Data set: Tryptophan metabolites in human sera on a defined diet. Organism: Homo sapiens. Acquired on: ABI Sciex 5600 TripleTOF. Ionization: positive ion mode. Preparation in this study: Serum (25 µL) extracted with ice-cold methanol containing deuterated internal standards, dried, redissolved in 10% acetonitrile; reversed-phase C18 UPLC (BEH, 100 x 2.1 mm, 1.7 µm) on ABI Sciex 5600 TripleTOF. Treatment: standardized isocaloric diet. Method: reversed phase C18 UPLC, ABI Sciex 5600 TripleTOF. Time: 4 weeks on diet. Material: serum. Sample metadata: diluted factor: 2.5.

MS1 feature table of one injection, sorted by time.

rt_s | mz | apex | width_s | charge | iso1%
490 | 369.395 | 1.2e2 | 18 | - | -
490 | 197.103 | 7.5e1 | 34 | - | -
490 | 59.052 | 6.7e1 | 90 | - | -
490 | 239.264 | 5.9e1 | 23 | - | -
495 | 281.167 | 5.8e2 | 11 | - | -
495 | 200.185 | 2.1e2 | 14 | - | -
495 | 133.113 | 2.0e2 | 14 | - | -
495 | 91.061 | 1.5e2 | 25 | - | -
495 | 355.151 | 1.1e2 | 18 | - | -
495 | 353.217 | 9.4e1 | 30 | - | -
495 | 183.156 | 7.9e1 | 34 | - | -
495 | 138.991 | 7.7e1 | 37 | - | -
495 | 103.965 | 7.2e1 | 62 | - | -
495 | 225.982 | 6.9e1 | 18 | - | -
499 | 157.137 | 5.3e2 | 9 | - | -
499 | 449.326 | 3.8e2 | 23 | - | -
499 | 427.341 | 1.8e2 | 11 | - | -
499 | 93.077 | 1.6e2 | 21 | - | -
499 | 169.138 | 8.6e1 | 23 | - | -
499 | 182.980 | 6.7e1 | 46 | - | -
499 | 231.124 | 5.1e1 | 23 | - | -
499 | 82.020 | 4.7e1 | 37 | - | -
501 | 121.111 | 5.4e2 | 11 | - | -
501 | 97.109 | 2.5e2 | 7 | - | -
501 | 177.108 | 1.4e2 | 14 | - | -
504 | 278.204 | 2.5e2 | 14 | - | -
504 | 186.133 | 6.6e1 | 18 | - | -
504 | 164.160 | 4.3e1 | 12 | - | -
506 | 170.133 | 1.3e2 | 23 | - | -
506 | 309.264 | 1.2e2 | 21 | - | -
506 | 153.070 | 1.1e2 | 12 | - | -
506 | 91.512 | 5.5e1 | 21 | - | -
511 | 251.153 | 6.1e2 | 16 | - | -
511 | 211.117 | 3.7e2 | 9 | - | -
511 | 199.151 | 1.4e2 | 16 | - | -
511 | 305.192 | 1.0e2 | 41 | - | -
513 | 346.112 | 4.5e2 | 7 | - | -
513 | 97.072 | 3.9e2 | 9 | - | -
513 | 282.200 | 9.0e1 | 21 | - | -
513 | 208.154 | 6.4e1 | 34 | - | -
515 | 493.357 | 3.7e2 | 16 | - | -
515 | 277.250 | 3.5e2 | 28 | - | -
515 | 359.149 | 3.1e2 | 9 | - | -
515 | 292.251 | 2.7e2 | 23 | - | -
515 | 471.374 | 2.5e2 | 9 | - | -
515 | 114.981 | 2.5e2 | 76 | - | -
515 | 169.102 | 2.0e2 | 25 | - | -
515 | 144.115 | 1.7e2 | 14 | - | -
515 | 369.394 | 1.5e2 | 21 | - | -
515 | 167.123 | 1.5e2 | 18 | - | -
515 | 158.018 | 1.3e2 | 85 | - | -
515 | 197.102 | 1.1e2 | 23 | - | -
515 | 132.077 | 1.1e2 | 18 | - | -
515 | 393.340 | 9.9e1 | 28 | - | -
518 | 336.276 | 1.5e2 | 14 | - | -
518 | 270.307 | 8.7e1 | 21 | - | -
518 | 102.021 | 7.4e1 | 97 | - | -
520 | 376.161 | 7.3e2 | 14 | - | -
520 | 189.131 | 7.2e2 | 9 | - | -
520 | 198.055 | 5.6e2 | 18 | - | -
520 | 173.095 | 4.9e2 | 11 | - | -
520 | 93.078 | 4.5e2 | 9 | - | -
520 | 83.091 | 4.4e2 | 14 | - | -
520 | 315.167 | 4.4e2 | 16 | - | -
520 | 233.011 | 4.4e2 | 9 | - | -
520 | 267.152 | 4.3e2 | 14 | - | -
520 | 299.171 | 4.1e2 | 7 | - | -
520 | 141.104 | 4.0e2 | 14 | - | -
520 | 109.075 | 2.9e2 | 14 | - | -
520 | 201.063 | 2.8e2 | 11 | - | -
520 | 145.063 | 2.7e2 | 9 | - | -
520 | 234.009 | 2.7e2 | 11 | - | -
520 | 126.066 | 2.5e2 | 11 | - | -
520 | 111.089 | 2.5e2 | 9 | - | -
520 | 79.059 | 2.0e2 | 25 | - | -
520 | 130.098 | 1.9e2 | 18 | - | -
520 | 175.129 | 1.8e2 | 23 | - | -
520 | 383.342 | 1.5e2 | 32 | - | -
520 | 102.100 | 1.3e2 | 37 | - | -
520 | 86.103 | 1.2e2 | 18 | - | -
520 | 105.079 | 1.0e2 | 41 | - | -
520 | 132.113 | 9.1e1 | 25 | - | -
520 | 201.097 | 7.2e1 | 25 | - | -
522 | 212.187 | 5.7e2 | 12 | - | -
522 | 223.121 | 5.5e2 | 9 | - | -
522 | 375.279 | 2.4e2 | 16 | - | -
522 | 249.136 | 2.2e2 | 21 | - | -
522 | 215.188 | 1.8e2 | 25 | - | -
522 | 263.156 | 1.8e2 | 21 | - | -
522 | 145.967 | 1.7e2 | 9 | - | -
522 | 177.145 | 1.7e2 | 16 | - | -
522 | 125.996 | 1.2e2 | 9 | - | -
522 | 121.075 | 1.2e2 | 11 | - | -
522 | 353.292 | 1.1e2 | 18 | - | -
522 | 135.056 | 7.2e1 | 51 | - | -
522 | 127.974 | 4.3e1 | 16 | - | -
524 | 195.120 | 5.6e2 | 14 | - | -
524 | 155.121 | 5.1e2 | 11 | - | -
524 | 225.135 | 4.3e2 | 7 | - | -
524 | 139.124 | 4.1e2 | 9 | - | -
